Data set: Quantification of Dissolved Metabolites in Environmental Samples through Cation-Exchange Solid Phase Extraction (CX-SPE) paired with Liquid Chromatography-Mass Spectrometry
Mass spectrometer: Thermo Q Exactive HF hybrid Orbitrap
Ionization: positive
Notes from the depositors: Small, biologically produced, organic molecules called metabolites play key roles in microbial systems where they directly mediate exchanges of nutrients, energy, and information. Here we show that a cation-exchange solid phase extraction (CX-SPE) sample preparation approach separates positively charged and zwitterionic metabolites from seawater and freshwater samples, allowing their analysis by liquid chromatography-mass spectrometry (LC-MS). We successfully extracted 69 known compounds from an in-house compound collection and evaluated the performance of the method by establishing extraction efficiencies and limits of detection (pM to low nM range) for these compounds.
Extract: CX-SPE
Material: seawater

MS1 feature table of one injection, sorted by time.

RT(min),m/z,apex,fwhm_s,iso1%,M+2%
14.92,235.951,4.3e4,12,-,-
14.92,223.977,4.0e4,20,-,-
14.92,168.069,3.3e4,19,-,-
14.92,260.001,2.7e4,19,-,-
14.92,832.903,2.3e4,7,-,-
14.92,218.975,2.1e4,17,-,-
14.92,135.024,1.9e4,8,-,-
14.92,384.221,1.8e4,36,-,-
14.92,827.946,1.7e4,6,-,-
14.92,353.207,1.5e4,39,-,-
14.92,293.058,1.4e4,6,-,-
14.92,489.917,1.4e4,8,-,-
14.92,256.264,1.3e4,41,-,-
14.93,290.072,8.2e4,10,-,-
14.93,372.926,6.7e4,12,-,-
14.93,602.915,6.2e4,11,-,-
14.93,482.965,5.8e4,10,-,-
14.93,717.909,4.0e4,10,-,-
14.93,363.016,3.6e4,8,-,-
14.93,712.953,3.5e4,7,-,-
14.93,179.010,2.8e4,13,-,-
14.93,478.010,2.8e4,6,-,-
14.93,593.004,2.3e4,7,-,-
14.93,228.123,2.3e4,20,-,-
14.93,230.995,1.9e4,8,-,-
14.93,120.957,1.6e4,11,-,-
14.93,158.081,1.5e4,38,-,-
14.95,487.921,6.2e4,12,-,-
14.95,367.971,6.1e4,11,-,-
14.95,213.094,4.4e4,20,-,-
14.95,139.979,1.8e4,9,-,-
14.95,719.905,1.5e4,8,-,-
14.95,254.973,1.4e4,11,-,-
14.95,167.093,1.3e4,10,-,-
14.96,251.985,1.4e4,14,-,-
14.98,240.906,8.8e4,17,-,-
14.98,216.078,3.5e4,11,-,-
14.98,837.858,1.7e4,8,-,-
14.98,141.091,1.6e4,13,-,-
15.00,607.870,4.8e4,12,-,-
15.00,727.820,3.4e4,12,-,-
15.00,259.929,1.5e4,12,-,-
15.00,166.086,1.5e4,7,-,-
15.00,103.095,1.5e4,31,-,-
15.00,133.064,1.5e4,40,-,-
15.00,360.855,1.5e4,15,-,-
15.01,194.085,8.5e4,24,-,-
15.01,264.884,7.6e4,22,-,-
15.01,377.882,7.2e4,16,-,-
15.01,158.913,5.7e4,28,-,-
15.01,497.832,5.5e4,16,-,-
15.01,612.825,4.6e4,14,-,-
15.01,617.781,4.4e4,16,-,-
15.01,349.118,3.3e4,7,-,-
15.01,732.775,3.0e4,13,-,-
15.01,504.782,2.3e4,11,-,-
15.01,217.107,1.6e4,264,-,-
15.01,310.959,1.5e4,16,-,-
15.01,473.958,1.4e4,10,-,-
15.01,355.935,1.4e4,41,-,-
15.01,638.710,1.4e4,5,-,-
15.03,398.812,5.9e4,19,-,-
15.03,460.815,5.4e4,22,-,-
15.03,622.736,5.3e4,8,-,-
15.03,593.926,5.0e4,8,-,-
15.03,518.761,3.0e4,9,-,-
15.03,742.685,2.8e4,7,-,-
15.03,737.730,2.5e4,8,-,-
15.03,451.994,1.9e4,21,-,-
15.03,432.238,1.4e4,55,-,-
15.03,121.966,1.4e4,98,-,-
15.03,264.892,1.3e4,23,-,-
15.05,340.865,7.6e4,26,-,-
15.05,524.769,6.3e4,7,-,-
15.05,144.934,5.0e4,32,-,-
15.05,384.832,4.4e4,12,-,-
15.05,420.793,2.4e4,11,-,-
15.05,149.060,1.6e4,175,-,-
15.05,475.972,1.5e4,11,-,-
15.05,90.056,1.4e4,37,-,-
15.05,450.341,1.3e4,14,-,-
15.06,300.844,4.0e4,13,-,-
15.06,644.718,2.0e4,8,-,-
15.06,546.751,2.0e4,6,-,-
15.06,286.866,2.0e4,12,-,-
15.06,713.875,1.8e4,8,-,-
15.06,591.403,1.8e4,13,-,-
15.06,313.996,1.7e4,22,-,-
15.06,229.199,1.5e4,12,-,-
15.06,257.128,1.4e4,7,-,-
15.06,624.732,1.4e4,8,-,-
15.08,426.801,5.2e4,9,-,-
15.08,495.958,2.6e4,16,-,-
15.08,396.925,2.2e4,7,-,-
15.08,127.050,1.5e4,19,-,-
15.08,150.113,1.3e4,21,-,-
15.09,346.844,4.8e4,21,-,-
15.09,448.784,1.9e4,10,-,-
15.09,416.373,1.6e4,141,-,-
15.09,452.322,1.6e4,107,-,-
15.09,517.940,1.4e4,11,-,-
15.09,308.848,1.4e4,22,-,-
15.09,482.797,1.3e4,8,-,-
15.11,276.976,2.7e4,10,-,-
15.11,322.826,2.4e4,27,-,-
15.11,342.900,1.7e4,40,-,-
15.11,362.847,1.5e4,17,-,-
15.13,205.947,1.8e4,32,-,-
15.16,166.916,4.0e4,56,-,-
15.16,198.124,2.1e4,39,-,-
15.16,412.816,2.0e4,28,-,-
15.16,156.949,1.5e4,64,-,-
15.18,220.887,3.9e4,54,-,-
15.18,442.860,2.1e4,54,-,-
15.18,420.877,2.0e4,41,-,-
15.18,206.909,1.5e4,34,-,-
15.18,116.002,1.4e4,9,-,-
15.21,238.889,1.4e4,16,-,-
15.24,498.855,1.8e4,21,-,-
15.24,542.820,1.5e4,21,-,-
15.26,328.844,1.7e4,48,-,-
15.28,213.094,1.6e4,8,-,-
15.29,250.051,5.1e4,165,-,-
15.31,105.045,4.9e4,33,-,-
15.33,140.118,1.8e4,72,-,-
15.33,326.852,1.4e4,60,-,-
15.38,329.280,1.4e4,37,-,-
15.38,229.199,1.3e4,37,-,-
15.39,289.971,1.7e4,11,-,-
15.39,188.128,1.4e4,57,-,-
15.47,405.200,4.0e4,53,21,-
15.49,376.008,4.0e4,53,-,-
15.56,239.923,1.4e4,41,-,-
15.57,222.879,3.3e4,51,-,-
15.57,70.041,1.5e4,22,-,-
15.57,150.091,1.4e4,66,-,-
15.59,213.094,1.5e4,24,-,-
15.62,245.079,2.2e4,130,-,-
15.62,360.868,2.2e4,54,-,-
15.62,542.820,1.3e4,19,-,-
15.69,402.016,1.7e4,24,-,-
15.79,108.081,1.5e4,226,-,-
15.82,105.045,4.7e4,15,-,-
15.84,193.095,2.3e4,142,-,-
15.94,308.831,1.4e4,16,-,-
15.95,114.103,1.9e4,8,-,-
15.95,284.849,1.9e4,14,-,-
15.99,286.849,2.8e4,12,-,-
15.99,283.850,1.8e4,16,-,-
15.99,280.851,1.5e4,12,-,-
16.00,302.833,1.4e4,10,-,-
16.00,288.851,1.3e4,9,-,-
16.02,256.059,3.2e4,383,-,-
16.04,206.046,1.6e4,46,-,-
16.07,105.045,4.6e4,40,-,-
16.07,191.018,1.3e4,10,-,-
16.09,214.984,3.0e4,49,-,-
16.09,181.170,1.4e4,64,-,-
16.12,61.042,2.8e4,138,-,-
16.14,207.018,5.1e4,69,-,-
16.17,194.997,2.0e4,69,-,-
16.18,156.991,3.9e4,78,-,-
16.18,200.968,2.0e4,63,-,-
16.18,222.950,2.0e4,75,-,-
16.18,180.982,1.7e4,71,-,-
16.20,169.002,1.5e4,65,-,-
16.20,536.165,1.5e4,72,-,-
16.20,120.066,1.3e4,9,-,-
16.23,209.013,2.2e4,53,-,-
16.25,139.988,5.6e4,85,-,-
16.25,230.916,4.5e4,60,-,-
16.25,208.934,3.8e4,77,-,-
16.27,184.889,4.3e4,30,-,-
16.27,115.964,1.8e4,73,-,-
16.28,193.002,4.6e4,81,-,-
16.30,224.882,2.3e4,21,-,-
16.30,304.838,1.4e4,16,-,-
16.32,213.094,1.3e4,33,-,-
16.35,178.986,4.7e4,68,-,-
16.35,165.991,1.4e4,73,-,-
16.35,264.846,1.3e4,25,-,-
16.38,141.983,2.2e4,72,-,-
16.38,158.986,1.8e4,81,-,-
16.38,210.930,1.6e4,83,-,-
16.40,162.907,2.0e4,39,-,-
16.42,232.912,1.6e4,70,-,-
16.43,292.036,1.9e4,335,-,-
16.45,268.250,1.5e4,63,-,-
16.47,164.971,1.9e4,97,-,-
16.48,382.877,3.4e4,170,-,-
16.50,112.062,6.4e4,3,-,-
16.50,120.056,3.7e4,20,-,-
16.50,186.953,2.0e4,66,-,-
16.50,84.081,1.3e4,37,-,-
16.51,70.066,8.4e4,27,-,-
16.51,96.056,6.3e4,18,-,-
16.51,107.061,3.1e4,18,-,-
16.51,70.041,1.9e4,21,-,-
16.51,97.051,1.8e4,23,-,-
16.51,106.066,1.8e4,18,-,-
16.51,85.051,1.7e4,28,-,-
16.53,212.074,5.0e4,35,-,-
16.53,276.962,1.7e4,91,-,-
16.53,144.081,1.7e4,25,-,-
16.53,108.045,1.5e4,28,-,-
16.55,254.980,1.8e4,94,-,-
16.55,232.998,1.6e4,114,-,-
16.58,136.062,1.5e4,59,-,-
16.58,86.097,1.4e4,26,-,-
16.58,98.097,1.3e4,31,-,-
16.60,115.095,1.5e4,47,-,-
16.61,212.033,7.3e4,385,-,-
16.61,250.025,2.8e4,101,-,-
16.61,335.978,1.5e4,35,-,-
16.61,168.113,1.3e4,64,-,-
16.63,391.961,1.5e4,131,-,-
16.70,133.064,1.4e4,78,-,-
16.70,273.146,1.3e4,23,-,-
16.71,126.970,3.5e4,115,-,-
16.71,371.197,1.3e4,44,-,-
16.73,105.045,4.3e4,8,-,-
16.73,536.165,1.4e4,16,-,-
16.73,206.046,1.4e4,52,-,-
16.76,278.903,3.4e4,383,-,-
16.78,244.933,3.7e4,247,-,-
16.83,401.887,2.1e4,189,-,-
16.86,133.097,4.2e4,51,-,-
16.86,396.917,2.8e4,234,-,-
16.88,166.975,3.9e4,383,-,-
16.88,300.928,1.4e4,62,-,-
16.91,213.094,1.4e4,30,-,-
16.92,366.874,1.8e4,206,-,-
16.99,268.250,1.7e4,181,-,-
17.01,322.910,4.8e4,221,-,-
17.01,266.915,3.0e4,172,-,-
17.01,464.842,1.5e4,104,-,-
17.02,105.045,4.2e4,14,-,-
17.02,474.894,1.5e4,49,-,-
17.02,152.047,1.4e4,20,-,-
17.06,328.843,1.4e4,78,-,-
17.07,482.837,1.3e4,96,-,-
17.07,352.260,1.3e4,221,-,-
17.09,105.045,4.2e4,9,-,-
17.17,212.075,3.6e4,6,-,-
17.20,421.874,1.3e4,71,-,-
17.29,399.891,2.0e4,134,-,-
17.30,102.034,1.5e4,45,-,-
17.40,97.051,1.6e4,23,-,-
17.40,70.041,1.5e4,32,-,-
17.42,112.062,4.3e4,22,-,-
17.44,108.045,1.5e4,45,-,-
17.44,134.097,1.4e4,22,-,-
17.47,105.045,3.9e4,21,-,-
17.53,111.081,1.3e4,53,-,-
17.55,213.094,1.3e4,16,-,-
17.57,400.888,7.3e4,189,-,-
17.57,105.045,4.0e4,11,-,-
17.57,304.900,2.9e4,149,-,-
17.57,404.859,1.9e4,101,-,-
17.57,520.837,1.6e4,196,-,-
17.57,444.852,1.4e4,116,-,-
17.58,506.852,1.5e4,164,-,-
17.58,158.913,1.4e4,66,-,-
17.65,344.892,3.1e4,169,-,-
17.65,107.050,1.4e4,57,-,-
17.65,144.934,1.3e4,118,-,-
17.72,442.274,1.5e4,172,-,-
17.78,105.045,3.8e4,11,-,-
17.88,422.869,4.0e4,199,28,-
17.91,180.109,4.1e4,6,-,-
17.91,114.103,3.6e4,4,-,-
17.91,99.092,3.3e4,5,-,-
17.91,144.113,1.5e4,74,-,-
17.91,115.964,1.5e4,28,-,-
17.91,167.093,1.4e4,29,-,-
18.03,105.045,3.5e4,10,-,-
18.09,397.398,1.5e4,51,-,-
18.19,105.045,3.5e4,14,-,-
18.31,70.041,2.0e4,13,-,-
18.31,137.071,1.7e4,397,-,-
18.31,97.051,1.4e4,23,-,-
18.37,542.819,1.3e4,15,-,-
18.41,150.091,1.5e4,175,-,-
18.45,105.045,3.8e4,14,-,-
18.45,285.229,2.0e4,35,-,-
18.47,269.125,3.7e4,44,-,-
18.47,294.874,1.4e4,27,-,-
18.50,296.052,4.3e4,378,-,-
18.55,176.139,1.8e4,347,-,-
18.55,532.440,1.4e4,8,-,-
18.57,87.092,8.5e4,9,-,-
18.57,155.087,5.6e4,389,-,-
18.59,274.936,1.5e4,203,-,-
18.60,218.936,3.1e4,380,-,-
18.62,89.060,1.5e4,71,-,-
18.63,102.075,1.3e4,35,-,-
18.72,158.986,1.6e4,24,-,-
18.73,273.146,1.3e4,46,-,-
18.75,340.042,1.3e4,25,-,-
18.86,213.094,1.4e4,62,-,-
18.90,105.045,3.1e4,10,-,-
18.96,152.047,1.6e4,137,-,-
19.05,97.051,1.9e4,23,-,-
19.05,108.045,1.7e4,21,-,-
19.05,120.081,1.5e4,17,-,-
19.05,438.847,1.4e4,17,-,-
19.05,148.112,1.4e4,101,-,-
19.06,112.062,5.2e4,19,-,-
19.06,84.081,1.4e4,38,-,-
19.08,105.045,3.4e4,28,-,-
19.11,61.042,3.1e4,184,-,-
19.18,464.842,1.4e4,70,-,-
19.19,70.041,1.9e4,27,-,-
19.26,322.867,1.5e4,186,-,-
19.27,98.097,1.4e4,40,-,-
19.34,252.025,2.8e4,303,-,-
19.36,202.180,2.0e4,244,-,-
19.42,227.212,2.2e4,121,-,-
19.45,134.071,1.5e4,121,-,-
19.50,438.846,1.4e4,6,-,-
19.57,129.957,3.7e4,321,-,-
19.57,227.175,2.3e4,220,-,-
19.57,402.016,2.1e4,32,-,-
19.57,179.064,1.4e4,105,-,-
19.57,113.091,1.4e4,28,-,-
19.60,300.885,3.1e4,248,-,-
19.60,240.918,2.8e4,97,-,-
19.60,244.906,2.4e4,201,-,-
19.60,191.018,1.5e4,27,-,-
19.60,158.986,1.4e4,34,-,-
19.60,246.243,1.4e4,16,-,-
19.62,82.027,1.4e4,96,-,-
19.67,398.841,1.6e4,147,-,-
19.67,393.291,1.4e4,29,-,-
19.68,444.852,1.4e4,27,-,-
19.70,366.874,1.4e4,72,-,-
19.91,220.925,1.5e4,352,-,-
19.91,548.865,1.3e4,26,-,-
19.93,175.119,3.1e4,36,-,-
19.93,157.097,1.4e4,36,-,-
20.06,206.046,1.5e4,142,-,-
20.14,105.045,3.0e4,33,-,-
20.14,127.050,1.4e4,26,-,-
20.24,120.941,1.9e4,164,-,-
20.24,200.968,1.6e4,97,-,-
20.24,158.986,1.5e4,46,-,-
20.26,362.023,3.3e4,226,-,-
20.29,112.062,7.9e4,8,-,-
20.29,80.948,5.6e4,383,-,-
20.29,120.056,3.7e4,14,-,-
20.29,107.061,2.4e4,13,-,-
20.29,97.051,2.2e4,19,-,-
20.29,108.045,1.9e4,20,-,-
20.29,70.041,1.9e4,22,-,-
20.29,84.081,1.6e4,23,-,-
20.31,61.042,3.8e4,64,-,-
20.32,102.034,1.6e4,62,-,-
20.32,98.097,1.5e4,70,-,-
20.34,486.865,1.9e4,63,-,-
20.36,326.851,2.1e4,105,-,-
20.36,416.842,1.4e4,71,-,-
20.36,228.105,1.4e4,16,-,-
20.39,103.095,1.3e4,79,-,-
20.42,98.061,2.0e4,108,-,-
20.42,404.859,1.4e4,33,-,-
20.47,102.034,1.8e4,22,-,-
20.49,86.097,1.4e4,47,-,-
20.50,206.909,1.4e4,29,-,-
20.52,189.020,2.4e4,413,-,-
20.52,273.146,1.5e4,132,-,-
20.52,141.983,1.5e4,170,-,-
20.54,375.937,1.4e4,31,-,-
20.55,105.045,3.3e4,7,-,-
20.57,164.007,8.5e4,725,-,-
20.58,130.958,2.6e4,282,-,-
20.58,82.945,2.2e4,380,-,-
20.58,188.128,1.3e4,91,-,-
20.60,123.041,2.4e4,273,-,-
20.60,134.071,1.4e4,30,-,-
20.60,193.134,1.4e4,17,-,-
20.62,294.874,2.0e4,78,-,-
20.65,150.103,1.3e4,74,-,-
20.66,340.882,8.0e4,196,-,-
20.66,380.875,3.7e4,125,-,-
20.66,202.934,3.0e4,214,-,-
20.66,183.102,1.3e4,63,-,-
20.68,356.856,1.4e4,141,-,-
20.71,61.042,3.8e4,36,-,-
20.71,141.114,1.6e4,393,-,-
20.75,186.912,4.4e4,290,-,-
20.75,105.045,2.3e4,6,-,-
20.75,452.881,1.6e4,65,-,-
20.75,194.997,1.4e4,61,-,-
20.80,164.067,1.5e4,48,-,-
20.84,200.968,1.4e4,49,-,-
20.86,105.045,2.8e4,5,-,-
20.88,416.373,1.4e4,21,-,-
20.89,250.892,4.9e4,255,-,-
20.89,262.872,2.1e4,97,-,-
20.89,154.990,1.5e4,9,-,-
